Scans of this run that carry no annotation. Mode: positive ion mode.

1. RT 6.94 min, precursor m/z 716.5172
         m/z            I
     81.0250           19
    115.1071           72
    117.0872           34
    173.1526           83
    174.1559           19
    175.1317           29
    185.1336           44
    214.1545          100
    231.1948           16
    233.1723           26
    243.1762           55
    269.2486           44
    281.2520           15
    301.2210           16

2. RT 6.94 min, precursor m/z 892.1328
         m/z            I
    117.0864           88
    175.1325           60
    186.1230           59
    215.1467           52
    233.1735           81
    244.1654           88
    273.1878           70
    283.2625          100
    331.2227           93
    360.2532           54
    389.2562           61
    621.4172           86
    679.4585           80
    737.5002           79

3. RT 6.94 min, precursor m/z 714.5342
         m/z            I
    115.1075           91
    117.0862           39
    173.1512          100
    174.1571           34
    175.1302           55
    185.1318           38
    214.1541           74
    231.1948           38
    233.1712           42
    241.2116           32
    243.1719           36
    269.2533           44
    272.1988           48
    281.2487           30

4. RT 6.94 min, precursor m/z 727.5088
         m/z            I
     89.0618            3
    115.1098            4
    117.0884            5
    133.0844            3
    214.1544            4
    243.1759            7
    269.2473           14
    281.2499            3
    309.2807           13
    665.4504            4
    724.9880            4
    725.0236            5
    725.5798           11
    727.5079          100

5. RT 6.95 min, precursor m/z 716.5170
         m/z            I
     81.0272           24
    101.0914           21
    115.1082           85
    116.1117           21
    117.0868           40
    173.1519          100
    175.1318           39
    185.1333           49
    214.1542           81
    231.1958           33
    243.1772           50
    269.2483           25
    272.1971           26
    301.2174           22

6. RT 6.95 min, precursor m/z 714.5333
         m/z            I
     81.0241           34
    101.0926           23
    115.1077           71
    117.0867           48
    173.1514           57
    175.1309           29
    185.1328           65
    214.1546          100
    231.1936           71
    233.1743           50
    243.1743           45
    269.2462           46
    272.1966           42
    281.2482           39

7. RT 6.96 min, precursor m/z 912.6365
         m/z            I
    101.0916           14
    108.0819           17
    117.0875           23
    133.0817           23
    137.1051           13
    175.1288           14
    195.1470           14
    255.2327           83
    283.2632          100
    284.2652           19
    377.2170           14
    908.6151           13
    909.5955           19
    912.6316           14

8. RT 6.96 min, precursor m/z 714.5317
         m/z            I
     81.0263           30
    115.1075           74
    117.0880           48
    173.1525           91
    174.1548           18
    175.1304           28
    185.1325           52
    214.1540          100
    231.1952           16
    233.1763           28
    243.1764           40
    269.2505           14
    272.1954           23
    281.2486           16

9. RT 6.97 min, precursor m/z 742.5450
         m/z            I
     99.0758           42
    108.0810           47
    115.0730           50
    115.1101           23
    117.0870           89
    137.1037           50
    157.1189           23
    166.1254           40
    173.1509           24
    175.1320          100
    233.1744           52
    295.2717           23
    740.5161           89
    741.0154           77

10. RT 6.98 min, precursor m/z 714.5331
         m/z            I
     81.0250           27
    101.0902           19
    115.1081           47
    117.0880           44
    173.1522          100
    174.1556           16
    175.1295           30
    185.1323           38
    214.1535           74
    231.1938           16
    233.1734           16
    243.1762           35
    269.2501           12
    272.1966           35

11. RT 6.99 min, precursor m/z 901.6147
         m/z            I
    117.0853            4
    133.0837            7
    177.1100            4
    255.2295           28
    256.2350            9
    265.1620            4
    283.2619           14
    284.2649            7
    737.4980            4
    853.5788            4
    868.6026            4
    899.1403           18
    899.6427           27
    901.6142          100

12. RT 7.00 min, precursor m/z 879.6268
         m/z            I
    115.0703           38
    117.0875           80
    133.0844           27
    137.1049           27
    157.1197           36
    175.1306          100
    195.1481           26
    204.1490           35
    233.1730           91
    255.2303           82
    262.1953           58
    283.2635           82
    291.2164           51
    483.3512           29

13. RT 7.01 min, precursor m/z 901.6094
         m/z            I
     89.0577            4
    117.0867            3
    133.0809            5
    177.1115            3
    186.1208            3
    215.1410            2
    244.1678            3
    255.2299           24
    256.2291            4
    283.2625           17
    285.2741            3
    899.1387           18
    899.6480           15
    901.6147          100

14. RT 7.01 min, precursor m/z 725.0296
         m/z            I
    173.1516           34
    231.1955           15
    233.1743           17
    269.2446           14
    309.2839           19
    495.2597           17
    551.3333           37
    552.3314           19
    607.3857           68
    608.3964           18
    663.4572          100
    664.4604           43
    665.4598           13
    725.0296           32

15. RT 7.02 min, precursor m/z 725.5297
         m/z            I
     99.0757           16
    173.1485           31
    231.1919           18
    243.1784           22
    309.2788           21
    495.2683           21
    496.2711           23
    551.3251           28
    607.3984           55
    608.3947           17
    663.4516          100
    664.4579           62
    685.4349           17
    725.5369           66

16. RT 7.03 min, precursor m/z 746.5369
         m/z            I
     81.0246           23
     87.0395           56
    108.0822           51
    115.0714           66
    115.1073           36
    117.0868           94
    137.1027           23
    173.1517           40
    175.1302          100
    195.1475           31
    233.1700           54
    272.2010           23
    291.2155           31
    371.2419           23

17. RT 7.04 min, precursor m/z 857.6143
         m/z            I
     89.0564           17
    115.0718            8
    133.0818           29
    159.1031           10
    173.1539           14
    255.2326           34
    256.2276           13
    283.2613          100
    284.2683           14
    426.2951            8
    563.9056           10
    853.5632            8
    855.0914           11
    855.6190           14

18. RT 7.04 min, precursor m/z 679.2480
         m/z            I
    117.0907            5
    283.2669            6
    288.0597            6
    333.1724            5
    337.1016           46
    338.1053           19
    365.0857            6
    365.1351          100
    366.1362           26
    676.0257            5
    676.1104           10
    676.4431           10
    677.4740            6
    677.5337            5

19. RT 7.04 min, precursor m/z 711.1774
         m/z            I
     87.0434           38
    115.1071           36
    117.0890           23
    173.1487           35
    175.1332           36
    214.1548           64
    224.1714           23
    231.1924           33
    233.1725           27
    365.1352           43
    366.1369           75
    707.5739          100
    708.5831           57
    709.5818           34

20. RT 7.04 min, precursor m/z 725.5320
         m/z            I
    108.0801           37
    233.1536           30
    271.8304           31
    301.2160           33
    328.6850           51
    523.9514           31
    551.3313           86
    552.3347           51
    563.3828           44
    583.9487           30
    607.3898           85
    663.4507          100
    664.4583           89
    718.5499           33

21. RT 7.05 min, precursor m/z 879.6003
         m/z            I
     89.0530            7
    117.0879           11
    133.0831            8
    137.1045            7
    157.1171            7
    175.1312           12
    204.1548            8
    255.2302           49
    256.2360            6
    283.2636           14
    291.2180            5
    877.1274           18
    877.6241           38
    879.6030          100

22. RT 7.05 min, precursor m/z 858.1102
         m/z            I
    117.0877           12
    177.1084           38
    255.2277           89
    256.2354           12
    283.2634          100
    284.2654           18
    309.1909           13
    467.3076           14
    525.3489           14
    529.3183           12
    666.0920           11
    855.6068           22
    855.6690           17
    856.1032           16

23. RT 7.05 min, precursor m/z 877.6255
         m/z            I
    117.0884           10
    141.1611           10
    175.1357           10
    177.1149           11
    217.1037           11
    255.2312          100
    256.2406           18
    265.1649           10
    283.2642           78
    292.7346           10
    873.6177           13
    874.1143           10
    875.6442           15
    877.6239           45

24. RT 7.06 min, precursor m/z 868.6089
         m/z            I
    195.1505           12
    251.1539           10
    255.2306           51
    259.0131            9
    283.2633          100
    284.2626           12
    313.3039            9
    359.2713           11
    694.7827            9
    864.5665           13
    865.0659           10
    865.5412           13
    866.5613           13
    868.6122           10

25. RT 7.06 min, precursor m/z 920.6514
         m/z            I
    117.0855           47
    157.1192           53
    186.1207           44
    233.1773           36
    255.2290           55
    272.1830           36
    302.2115           42
    309.2811           35
    505.3339           36
    735.4913           34
    793.5347           34
    916.6205          100
    917.1155           72
    917.6180           67

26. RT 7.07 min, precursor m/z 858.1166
         m/z            I
     89.0545           23
    161.1159           13
    177.1117           16
    255.2329          100
    256.2330           19
    283.2626           90
    341.3444           12
    385.3736           12
    505.3393           10
    619.0548            9
    854.5765            9
    855.1192           23
    855.6188           23
    856.1127           22

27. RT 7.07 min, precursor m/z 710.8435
         m/z            I
     99.0767           12
    115.0730           13
    115.1078           14
    117.0872           34
    137.1023           30
    175.1267           12
    195.1432           15
    233.1213           10
    233.1717           17
    253.8440           11
    365.1351           51
    366.1391           13
    707.5811          100
    708.5890           43

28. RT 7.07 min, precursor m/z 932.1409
         m/z            I
    175.1320            7
    281.2503            9
    283.2637            5
    290.1553            5
    309.2761           14
    310.2802            7
    364.2914            5
    679.4577           10
    929.1698            8
    929.6703            5
    930.1106            8
    930.1696            6
    930.6357           28
    932.1426          100

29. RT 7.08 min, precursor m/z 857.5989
         m/z            I
     89.0529           13
    133.0827           28
    177.1134           13
    207.1477            7
    255.2301           48
    256.2318           13
    283.2637           53
    284.2642           13
    356.2835            6
    853.6590            6
    855.1072           23
    855.1613            9
    855.6154           44
    857.5903          100

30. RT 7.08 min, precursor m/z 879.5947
         m/z            I
    126.1067            4
    137.1059            4
    177.1210            4
    204.1496            5
    255.2321           28
    256.2324            6
    283.2632           22
    313.3114            4
    314.2899            4
    846.6104            4
    847.0834            4
    877.1188           22
    877.6186           21
    879.6013          100

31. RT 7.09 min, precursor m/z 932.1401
         m/z            I
    133.0830            3
    186.1213            4
    255.2272            4
    281.2441            8
    283.2608            3
    309.2789            9
    621.4196            4
    853.5819            5
    927.7136            4
    929.1616           10
    929.6600            8
    930.1686            9
    930.6398           25
    932.1443          100

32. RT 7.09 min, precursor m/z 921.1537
         m/z            I
    101.0902           54
    117.0881           52
    157.1187           35
    175.1301           42
    215.1421           60
    244.1646          100
    255.2325           36
    273.1857           67
    302.2098           59
    447.3028           48
    563.3818           52
    621.4084           46
    795.5393           34
    917.1126           57

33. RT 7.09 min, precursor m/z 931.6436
         m/z            I
    117.0883            4
    157.1012            5
    233.1680            3
    281.2528           11
    309.2802            5
    505.3246            3
    621.4120            4
    737.5026            6
    795.5408            4
    911.6112            4
    928.1611            4
    929.1625           10
    929.6591           10
    931.6414          100

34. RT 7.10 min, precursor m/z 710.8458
         m/z            I
    115.0734           23
    117.0862           29
    157.1057           16
    166.1274           16
    173.1507           12
    175.1343           22
    196.1387           25
    233.1755           14
    291.2178           16
    365.1344           66
    366.1364           14
    679.4605           12
    707.5803          100
    708.5902           39

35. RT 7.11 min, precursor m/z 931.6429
         m/z            I
    133.0824            2
    175.1310            2
    186.1249            4
    233.1762            3
    273.1895            3
    281.2454            9
    309.2754            6
    563.3683            2
    679.4843            2
    737.4993            4
    903.6277            2
    929.1664           12
    929.6691           12
    931.6436          100

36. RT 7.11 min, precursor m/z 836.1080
         m/z            I
     89.0558           23
    117.0897           14
    175.0909           11
    177.1170           15
    255.2065           11
    255.2316           48
    256.2349           19
    265.1678           10
    283.2613          100
    284.2662           26
    305.8844           12
    438.2790           10
    757.0401           10
    833.5875           10

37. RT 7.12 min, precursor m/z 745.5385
         m/z            I
     81.0257           59
    101.0913           49
    115.1069           38
    117.0868           93
    166.1230           54
    173.1534           77
    175.1290          100
    185.1313           61
    214.1543           54
    231.1974           33
    233.1748           71
    243.1797           70
    272.1981           43
    291.2132           33

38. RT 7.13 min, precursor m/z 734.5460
         m/z            I
     87.0386           20
     99.0770           23
    115.1091           60
    117.0862          100
    173.1528           37
    175.1291           35
    231.1933           29
    233.1700           45
    234.1777           19
    291.2155           30
    295.2581           23
    731.5098           91
    732.0035           47
    732.5309           18

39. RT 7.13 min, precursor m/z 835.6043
         m/z            I
    133.0830           23
    177.1111           12
    211.2084           12
    219.1280           13
    255.2330           95
    256.2370           19
    283.2636          100
    284.2655           19
    342.2690           10
    415.3443           11
    832.5641           10
    833.0992           37
    833.5951           42
    834.0965           29

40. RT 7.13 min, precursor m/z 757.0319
         m/z            I
    117.0866            7
    141.1574            6
    186.1275            6
    233.1719            8
    244.1669            6
    267.2375            7
    553.3706            6
    753.5274           31
    753.6265           16
    754.0244           39
    754.5183           19
    754.5788            8
    755.0340           10
    757.0298          100

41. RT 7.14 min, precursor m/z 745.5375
         m/z            I
     81.0243           21
    115.0721           20
    115.1081           45
    117.0871           79
    137.1028           32
    166.1262           24
    173.1509          100
    175.1306           69
    185.1317           33
    214.1566           68
    231.1977           29
    233.1781           33
    272.1949           39
    301.2188           23

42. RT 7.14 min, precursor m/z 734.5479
         m/z            I
    101.0972           21
    115.1083          100
    117.0867           89
    146.0913           13
    173.1508           79
    174.1567           13
    175.1318           47
    233.1742           70
    291.2123           16
    309.2823           14
    407.3016           16
    731.5118           31
    732.0066           47
    732.5088           32

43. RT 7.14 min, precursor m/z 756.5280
         m/z            I
    117.0873            4
    175.1308            3
    267.1721            4
    267.2284            4
    301.2216            4
    367.2722            3
    409.2734            4
    496.3249            3
    505.3313            4
    753.5236           27
    753.5872            4
    754.0364           30
    754.5408           13
    756.5261          100

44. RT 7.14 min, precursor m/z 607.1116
         m/z            I
     87.0394           35
     99.0753           16
    102.0969           16
    108.0805           30
    115.0729           12
    117.0859          100
    118.0905           13
    137.1018           22
    157.1189           14
    166.1230           17
    175.1309           73
    204.1528           12
    233.1763           35
    291.2173           15

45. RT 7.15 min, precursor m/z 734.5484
         m/z            I
    115.0690           24
    115.1067           30
    117.0879          100
    173.1514           58
    175.1308           79
    233.1736           28
    267.2297           16
    291.2193           18
    349.2545           14
    730.8156           17
    731.4788           14
    731.5161           21
    732.0146           34
    732.5209           30

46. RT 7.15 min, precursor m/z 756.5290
         m/z            I
    115.1088            4
    117.0855            4
    173.1543            5
    185.1295            6
    214.1580            8
    231.1935            3
    233.1739            4
    438.2893            4
    753.5208           20
    753.6186            5
    754.0377           24
    754.5410           17
    754.6043            4
    756.5292          100

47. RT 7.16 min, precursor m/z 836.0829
         m/z            I
     89.0529            6
    117.0902            5
    133.0843            8
    146.0922            5
    177.1130            5
    255.2305           56
    256.2345            6
    283.2626           29
    289.1613            4
    409.2762            4
    833.0978           18
    833.5981           17
    834.1030           19
    836.0768          100

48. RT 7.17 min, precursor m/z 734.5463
         m/z            I
    101.0932           23
    115.1071           52
    117.0868           93
    137.1052           11
    173.1511          100
    174.1534           10
    175.1312           78
    231.1949           13
    233.1717           38
    267.2317           12
    291.2170           22
    292.2202           13
    731.5031           30
    732.0110           14

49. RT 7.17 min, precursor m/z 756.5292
         m/z            I
    115.1083            3
    117.0873            4
    173.1514            7
    175.1294            2
    214.1562            4
    272.2005            2
    302.2032            2
    347.2990            2
    409.2649            3
    409.7603            2
    753.5261            6
    754.0399           19
    754.5378           11
    756.5267          100

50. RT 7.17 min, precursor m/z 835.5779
         m/z            I
     89.0552            6
    133.0836            5
    244.1290            4
    255.2319           43
    256.2315           13
    283.2643           26
    284.2632            6
    366.7896            4
    441.3250            4
    831.6285            9
    832.4540            6
    833.0960           29
    833.6030           18
    835.5762          100

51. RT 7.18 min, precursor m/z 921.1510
         m/z            I
    117.0863           75
    175.1329          100
    186.1213           87
    215.1447           67
    244.1662           79
    273.1871           74
    302.2073           78
    331.2325           55
    389.2551           71
    447.2957           61
    621.4218           68
    737.4963           55
    795.5414           74
    853.5799           71

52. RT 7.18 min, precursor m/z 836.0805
         m/z            I
    117.0881            6
    177.1093            6
    255.2301           38
    256.2359            3
    283.2627           22
    293.2041            4
    333.1898            4
    496.3329            3
    554.3671            3
    563.3986            3
    833.0942           23
    833.5916           29
    834.1068           14
    836.0734          100

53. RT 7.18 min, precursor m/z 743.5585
         m/z            I
     81.0259           43
    101.0913           28
    115.1077           96
    117.0883           47
    173.1518           93
    175.1308           35
    185.1339           72
    214.1557          100
    231.1950           45
    233.1741           37
    243.1763           66
    272.1979           43
    301.2196           33
    330.2412           23

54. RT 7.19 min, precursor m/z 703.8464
         m/z            I
     87.0393           20
    108.0815           48
    117.0881          100
    137.1036           42
    157.1186           26
    166.1246           27
    173.1175           21
    175.1313           47
    195.1482           35
    233.1751           32
    262.2034           22
    291.2129           20
    365.1369           36
    366.1392           19

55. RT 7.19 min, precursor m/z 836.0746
         m/z            I
     99.0774            4
    175.1279            4
    177.1127            5
    255.2308           29
    256.2313           11
    283.2619           13
    284.2643            5
    622.8981            3
    800.4273            3
    803.5815            3
    833.0994           29
    833.5954           41
    834.0984           13
    836.0768          100

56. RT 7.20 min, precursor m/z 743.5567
         m/z            I
     81.0244           30
    115.1085           77
    117.0875           78
    173.1528          100
    175.1330           29
    185.1329           61
    214.1556           54
    231.1962           16
    233.1722           23
    243.1751           52
    272.1970           29
    330.2416           24
    429.2826           17
    487.3249           16

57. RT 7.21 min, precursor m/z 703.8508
         m/z            I
     99.0738           29
    108.0827           50
    115.0722           53
    117.0866          100
    137.1039           87
    157.1184           25
    166.1233           27
    175.1319           74
    195.1455           23
    233.1744           74
    349.2490           22
    365.1342           87
    366.1413           29
    367.2642           23

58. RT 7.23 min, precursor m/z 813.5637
         m/z            I
     89.0540            4
    133.0799            4
    177.1126            6
    221.1342            5
    255.2310           38
    256.2304           10
    283.2635           30
    284.2702           11
    341.3478            4
    380.7500            5
    654.5963            4
    811.0815           24
    811.5890           33
    813.5638          100

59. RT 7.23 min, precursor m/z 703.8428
         m/z            I
     87.0413           29
    101.0914           17
    108.0837           18
    117.0877          100
    118.0903           19
    157.1215           25
    166.1260           32
    175.1311           77
    195.1473           26
    224.1685           21
    233.1730           62
    234.1797           17
    349.2575           19
    365.1363           59

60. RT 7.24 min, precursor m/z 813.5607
         m/z            I
     99.1123            3
    101.0935            3
    117.0867            3
    177.1123            3
    233.1700            3
    255.2316           25
    256.2350            4
    283.2602           17
    284.2636            3
    377.2073            4
    809.6561            3
    811.0837           18
    811.5901           21
    813.5597          100

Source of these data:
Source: Homo sapiens
Mass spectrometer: maXis
Study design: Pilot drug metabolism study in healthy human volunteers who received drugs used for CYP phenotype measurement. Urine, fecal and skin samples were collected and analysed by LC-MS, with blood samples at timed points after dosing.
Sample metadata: material: skin; clinical group: healthy
Title: DrugMetabolism
Tags: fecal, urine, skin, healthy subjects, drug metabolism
